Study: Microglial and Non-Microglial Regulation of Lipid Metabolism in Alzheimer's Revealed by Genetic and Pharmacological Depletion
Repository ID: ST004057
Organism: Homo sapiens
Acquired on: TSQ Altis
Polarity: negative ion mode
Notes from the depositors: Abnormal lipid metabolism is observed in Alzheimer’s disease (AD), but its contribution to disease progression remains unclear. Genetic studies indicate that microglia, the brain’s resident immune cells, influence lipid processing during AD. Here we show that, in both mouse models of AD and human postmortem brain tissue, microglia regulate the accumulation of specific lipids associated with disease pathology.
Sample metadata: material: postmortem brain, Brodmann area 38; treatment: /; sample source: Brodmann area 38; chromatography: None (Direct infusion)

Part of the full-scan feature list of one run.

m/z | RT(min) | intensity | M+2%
671.6 | 0.37 | 6.2e4 | -
611.4 | 0.37 | 6.1e4 | -
638.9 | 0.37 | 6.0e4 | -
626.8 | 0.37 | 5.9e4 | -
969.5 | 0.37 | 5.3e4 | -
990.6 | 0.37 | 5.0e4 | -
978.2 | 0.37 | 4.8e4 | -
980.4 | 0.37 | 4.4e4 | -
947.5 | 0.37 | 4.3e4 | -
997.2 | 0.37 | 4.0e4 | -
691.8 | 0.39 | 8.3e4 | -
610.3 | 0.39 | 8.3e4 | -
712.0 | 0.39 | 7.7e4 | -
635.9 | 0.39 | 7.1e4 | -
664.8 | 0.39 | 7.0e4 | -
892.3 | 0.39 | 6.7e4 | -
974.8 | 0.39 | 6.6e4 | -
772.0 | 0.39 | 6.4e4 | -
631.0 | 0.39 | 6.4e4 | -
670.0 | 0.39 | 5.8e4 | -
651.9 | 0.39 | 5.6e4 | -
621.3 | 0.39 | 5.4e4 | -
878.1 | 0.39 | 5.3e4 | -
706.3 | 0.39 | 5.1e4 | -
994.9 | 0.39 | 4.8e4 | -
919.5 | 0.39 | 4.5e4 | -
939.7 | 0.39 | 4.5e4 | -
829.8 | 0.39 | 4.3e4 | -
928.2 | 0.39 | 4.1e4 | -
959.2 | 0.39 | 4.0e4 | -
898.2 | 0.39 | 2.9e4 | -
685.0 | 0.40 | 1.1e5 | -
764.7 | 0.40 | 1.0e5 | -
861.8 | 0.40 | 7.7e4 | -
641.3 | 0.40 | 7.7e4 | -
677.5 | 0.40 | 7.3e4 | -
652.6 | 0.40 | 6.8e4 | -
691.2 | 0.40 | 6.6e4 | -
635.0 | 0.40 | 6.5e4 | -
987.8 | 0.40 | 6.5e4 | -
627.7 | 0.40 | 6.3e4 | -
642.9 | 0.40 | 6.2e4 | -
928.6 | 0.40 | 5.8e4 | -
655.4 | 0.40 | 5.5e4 | -
611.9 | 0.40 | 5.4e4 | -
947.0 | 0.40 | 5.4e4 | -
803.2 | 0.40 | 5.1e4 | -
914.4 | 0.40 | 5.0e4 | -
984.7 | 0.40 | 4.9e4 | -
971.5 | 0.40 | 4.6e4 | -
926.1 | 0.40 | 4.6e4 | -
930.1 | 0.40 | 4.2e4 | -
897.6 | 0.40 | 4.1e4 | -
922.0 | 0.40 | 4.1e4 | -
965.7 | 0.40 | 3.6e4 | -
670.5 | 0.41 | 7.6e4 | -
721.5 | 0.41 | 7.5e4 | -
636.8 | 0.41 | 7.5e4 | -
717.9 | 0.41 | 7.3e4 | -
732.7 | 0.41 | 7.0e4 | -
645.0 | 0.41 | 7.0e4 | -
669.6 | 0.41 | 7.0e4 | -
661.7 | 0.41 | 6.9e4 | -
819.1 | 0.41 | 6.8e4 | -
689.9 | 0.41 | 6.6e4 | -
610.9 | 0.41 | 6.6e4 | -
705.4 | 0.41 | 6.2e4 | -
901.6 | 0.41 | 5.9e4 | -
674.6 | 0.41 | 5.7e4 | -
678.0 | 0.41 | 5.4e4 | -
829.4 | 0.41 | 5.4e4 | -
663.0 | 0.41 | 5.3e4 | -
963.9 | 0.41 | 5.2e4 | -
639.4 | 0.41 | 5.1e4 | -
966.9 | 0.41 | 4.9e4 | -
667.5 | 0.41 | 4.5e4 | -
913.2 | 0.41 | 4.5e4 | -
881.8 | 0.41 | 4.3e4 | -
952.2 | 0.41 | 4.0e4 | -
951.3 | 0.41 | 3.8e4 | -
968.3 | 0.41 | 3.4e4 | -
620.7 | 0.43 | 8.7e4 | -
670.9 | 0.43 | 8.3e4 | -
666.9 | 0.43 | 7.3e4 | -
856.7 | 0.43 | 7.3e4 | -
725.0 | 0.43 | 6.8e4 | -
645.8 | 0.43 | 6.7e4 | -
648.9 | 0.43 | 6.2e4 | -
651.1 | 0.43 | 5.9e4 | -
903.3 | 0.43 | 5.8e4 | -
609.4 | 0.43 | 5.7e4 | -
638.3 | 0.43 | 5.7e4 | -
935.6 | 0.43 | 5.7e4 | -
707.9 | 0.43 | 5.4e4 | -
899.6 | 0.43 | 5.3e4 | -
961.6 | 0.43 | 5.0e4 | -
940.1 | 0.43 | 5.0e4 | -
714.9 | 0.43 | 4.9e4 | -
676.6 | 0.43 | 4.8e4 | -
642.0 | 0.43 | 4.4e4 | -
976.9 | 0.43 | 4.3e4 | -
993.6 | 0.43 | 4.1e4 | -
990.0 | 0.43 | 4.0e4 | -
968.8 | 0.43 | 3.5e4 | -
956.9 | 0.43 | 3.3e4 | -
983.6 | 0.43 | 3.1e4 | -
998.8 | 0.43 | 3.1e4 | -
616.8 | 0.44 | 8.3e4 | -
620.9 | 0.44 | 8.2e4 | -
618.8 | 0.44 | 8.0e4 | -
614.8 | 0.44 | 7.8e4 | -
631.8 | 0.44 | 7.5e4 | -
696.5 | 0.44 | 7.5e4 | -
621.8 | 0.44 | 6.7e4 | -
660.8 | 0.44 | 6.6e4 | -
654.8 | 0.44 | 6.4e4 | -
668.2 | 0.44 | 6.2e4 | -
944.8 | 0.44 | 6.0e4 | -
663.9 | 0.44 | 5.9e4 | -
962.5 | 0.44 | 5.8e4 | -
803.7 | 0.44 | 5.8e4 | -
970.8 | 0.44 | 5.4e4 | -
919.8 | 0.44 | 5.3e4 | -
648.4 | 0.44 | 5.0e4 | -
996.7 | 0.44 | 4.7e4 | -
943.0 | 0.44 | 4.7e4 | -
978.8 | 0.44 | 4.6e4 | -
937.4 | 0.44 | 4.5e4 | -
929.8 | 0.44 | 4.4e4 | -
949.5 | 0.44 | 4.3e4 | -
910.0 | 0.44 | 3.9e4 | -
918.2 | 0.44 | 3.4e4 | -
682.5 | 0.45 | 1.1e5 | -
629.7 | 0.45 | 7.0e4 | -
647.7 | 0.45 | 6.9e4 | -
736.4 | 0.47 | 1.3e5 | -
628.2 | 0.47 | 9.5e4 | -
698.8 | 0.47 | 8.8e4 | -
891.2 | 0.47 | 5.3e4 | -
906.4 | 0.47 | 5.1e4 | -
967.8 | 0.47 | 3.3e4 | -
718.6 | 0.48 | 1.5e5 | -
699.5 | 0.48 | 1.4e5 | -
737.8 | 0.48 | 1.0e5 | -
800.7 | 0.48 | 7.1e4 | -
860.1 | 0.48 | 6.9e4 | -
910.5 | 0.48 | 5.6e4 | -
627.4 | 0.48 | 4.5e4 | -
981.8 | 0.48 | 3.0e4 | -
813.6 | 0.49 | 9.1e4 | -
759.5 | 0.49 | 8.8e4 | -
619.7 | 0.49 | 7.7e4 | -
677.4 | 0.49 | 7.4e4 | -
828.3 | 0.49 | 7.2e4 | -
935.9 | 0.49 | 4.9e4 | -
674.2 | 0.49 | 4.8e4 | -
883.1 | 0.49 | 4.7e4 | -
950.6 | 0.49 | 3.9e4 | -
920.3 | 0.49 | 3.8e4 | -
994.4 | 0.49 | 3.8e4 | -
991.8 | 0.49 | 2.5e4 | -
611.4 | 0.51 | 4.9e4 | -
669.2 | 0.51 | 4.1e4 | -
855.6 | 0.52 | 6.1e4 | -
614.3 | 0.52 | 5.2e4 | -
625.3 | 0.52 | 4.4e4 | -
955.4 | 0.52 | 4.0e4 | -
954.4 | 0.52 | 3.7e4 | -
781.7 | 0.53 | 1.9e5 | -
721.8 | 0.53 | 6.7e4 | -
620.2 | 0.53 | 6.3e4 | -
634.4 | 0.53 | 5.4e4 | -
648.2 | 0.53 | 5.3e4 | -
632.2 | 0.53 | 4.9e4 | -
612.1 | 0.53 | 4.1e4 | -
987.6 | 0.53 | 3.1e4 | -
730.7 | 0.55 | 1.9e5 | -
784.4 | 0.55 | 1.3e5 | -
646.3 | 0.55 | 6.6e4 | -
683.1 | 0.55 | 6.2e4 | -
638.5 | 0.55 | 5.7e4 | -
674.9 | 0.55 | 5.5e4 | -
912.6 | 0.55 | 5.2e4 | -
875.4 | 0.55 | 4.7e4 | -
657.4 | 0.55 | 4.6e4 | -
801.6 | 0.56 | 6.2e4 | -
644.5 | 0.56 | 4.3e4 | -
919.9 | 0.56 | 4.0e4 | -
963.0 | 0.56 | 2.4e4 | -
706.5 | 0.57 | 5.6e4 | -
899.9 | 0.57 | 5.0e4 | -
998.8 | 0.57 | 3.5e4 | -
897.8 | 0.57 | 3.5e4 | -
650.8 | 0.57 | 3.0e4 | -
938.6 | 0.59 | 3.4e4 | -
852.8 | 0.60 | 7.0e4 | -
757.1 | 0.60 | 5.1e4 | -
924.7 | 0.60 | 4.8e4 | -
951.3 | 0.60 | 4.0e4 | -
646.0 | 0.61 | 6.0e4 | -
873.1 | 0.61 | 4.3e4 | -
961.2 | 0.61 | 2.7e4 | -
667.9 | 0.63 | 7.3e4 | -
613.2 | 0.63 | 6.1e4 | -
691.8 | 0.63 | 3.2e4 | -
825.4 | 0.64 | 8.8e4 | -
705.9 | 0.64 | 5.9e4 | -
651.3 | 0.64 | 4.3e4 | -
938.0 | 0.64 | 3.5e4 | -
984.2 | 0.64 | 2.4e4 | -
979.8 | 0.64 | 2.2e4 | -
799.5 | 0.65 | 1.1e5 | -
720.5 | 0.65 | 1.0e5 | -
626.2 | 0.65 | 5.1e4 | -
875.7 | 0.65 | 4.8e4 | -
908.7 | 0.65 | 3.6e4 | -
717.6 | 0.67 | 1.7e5 | -
625.8 | 0.67 | 3.2e4 | -
973.0 | 0.67 | 3.1e4 | -
784.6 | 0.68 | 1.5e5 | -
629.6 | 0.68 | 5.1e4 | -
642.1 | 0.68 | 4.6e4 | -
939.9 | 0.68 | 4.2e4 | -
998.3 | 0.68 | 3.6e4 | -
945.0 | 0.68 | 3.2e4 | -
948.0 | 0.68 | 3.0e4 | -
879.3 | 0.68 | 2.9e4 | -
961.7 | 0.68 | 2.8e4 | -
969.0 | 0.68 | 2.1e4 | -
704.7 | 0.69 | 7.9e4 | -
735.0 | 0.69 | 5.2e4 | -
900.6 | 0.69 | 4.6e4 | -
984.7 | 0.69 | 4.1e4 | -
801.8 | 0.69 | 4.0e4 | -
880.1 | 0.69 | 3.9e4 | -
977.7 | 0.69 | 3.4e4 | -
966.3 | 0.69 | 3.2e4 | -
713.7 | 0.71 | 6.5e4 | -
616.9 | 0.71 | 5.9e4 | -
671.4 | 0.71 | 5.0e4 | -
758.8 | 0.72 | 9.1e4 | -
713.5 | 0.72 | 6.7e4 | -
654.5 | 0.72 | 6.3e4 | -
638.1 | 0.72 | 6.2e4 | -
611.1 | 0.72 | 4.6e4 | -
971.3 | 0.72 | 3.7e4 | -
951.6 | 0.72 | 3.4e4 | -
969.9 | 0.72 | 2.7e4 | -
985.2 | 0.72 | 2.2e4 | -
869.0 | 0.74 | 5.4e4 | -
621.3 | 0.74 | 4.3e4 | -
673.8 | 0.74 | 4.3e4 | -
986.1 | 0.74 | 2.5e4 | -
690.5 | 0.75 | 6.2e4 | -
666.8 | 0.75 | 4.8e4 | -
616.1 | 0.75 | 3.8e4 | -
901.4 | 0.75 | 3.5e4 | -
965.2 | 0.75 | 2.5e4 | -
675.5 | 0.76 | 1.2e5 | -
653.7 | 0.76 | 3.9e4 | -
934.3 | 0.76 | 3.3e4 | -
965.7 | 0.76 | 2.8e4 | -
900.3 | 0.76 | 2.7e4 | -
628.9 | 0.78 | 5.7e4 | -
672.1 | 0.78 | 5.1e4 | -
609.0 | 0.78 | 4.0e4 | -
651.7 | 0.78 | 3.6e4 | -
800.8 | 0.79 | 5.0e4 | -
734.1 | 0.79 | 4.2e4 | -
953.5 | 0.79 | 3.1e4 | -
981.0 | 0.79 | 2.7e4 | -
952.4 | 0.79 | 1.7e4 | -
619.9 | 0.80 | 7.2e4 | -
968.7 | 0.80 | 4.2e4 | -
633.9 | 0.80 | 4.1e4 | -
634.6 | 0.80 | 3.9e4 | -
636.3 | 0.80 | 3.7e4 | -
979.5 | 0.80 | 2.6e4 | -
940.4 | 0.80 | 2.4e4 | -
947.9 | 0.80 | 2.2e4 | -
718.9 | 0.82 | 1.1e5 | -
854.1 | 0.82 | 4.3e4 | -
993.4 | 0.82 | 4.1e4 | -
930.7 | 0.82 | 3.7e4 | -
941.1 | 0.82 | 2.4e4 | -
997.6 | 0.83 | 7.8e4 | -
615.4 | 0.83 | 7.2e4 | -
992.8 | 0.83 | 6.3e4 | -
996.7 | 0.83 | 5.8e4 | -
999.5 | 0.83 | 5.2e4 | -
657.9 | 0.83 | 4.9e4 | -
625.5 | 0.83 | 4.4e4 | -
621.6 | 0.83 | 3.9e4 | -
918.1 | 0.83 | 3.9e4 | -
671.6 | 0.83 | 3.4e4 | -
990.6 | 0.83 | 3.4e4 | -
995.0 | 0.83 | 2.7e4 | -
938.3 | 0.83 | 2.7e4 | -
603.4 | 0.84 | 1.8e5 | -
605.3 | 0.84 | 1.7e5 | -
609.3 | 0.84 | 1.6e5 | -
607.2 | 0.84 | 1.5e5 | -
610.3 | 0.84 | 1.2e5 | -
604.3 | 0.84 | 1.2e5 | -
616.3 | 0.84 | 1.2e5 | -
654.2 | 0.84 | 7.8e4 | -
629.3 | 0.84 | 7.5e4 | -
612.8 | 0.84 | 7.2e4 | -
642.9 | 0.84 | 6.9e4 | -
661.1 | 0.84 | 6.3e4 | -
691.3 | 0.84 | 5.7e4 | -
933.7 | 0.84 | 5.4e4 | -
664.3 | 0.84 | 4.8e4 | -
960.9 | 0.84 | 3.7e4 | -
948.7 | 0.84 | 3.1e4 | -
921.2 | 0.84 | 2.9e4 | -
758.9 | 0.86 | 5.3e4 | -
989.4 | 0.86 | 1.8e4 | -
638.7 | 0.87 | 5.8e4 | -
615.9 | 0.87 | 4.1e4 | -
978.5 | 0.87 | 3.8e4 | -
649.5 | 0.87 | 3.7e4 | -
999.0 | 0.87 | 2.9e4 | -
925.3 | 0.87 | 2.7e4 | -
951.9 | 0.87 | 2.4e4 | -
877.2 | 0.88 | 4.7e4 | -
829.5 | 0.88 | 4.6e4 | -
920.5 | 0.88 | 3.3e4 | -
614.9 | 0.90 | 5.6e4 | -
872.4 | 0.90 | 4.1e4 | -
930.0 | 0.90 | 2.5e4 | -
999.5 | 0.90 | 2.5e4 | -
990.3 | 0.90 | 2.1e4 | -
994.0 | 0.90 | 1.6e4 | -
707.8 | 0.91 | 4.4e4 | -
939.6 | 0.91 | 2.6e4 | -
699.0 | 0.92 | 4.4e4 | -
960.5 | 0.92 | 3.0e4 | -
987.0 | 0.94 | 4.7e4 | -
982.7 | 0.96 | 3.9e4 | -
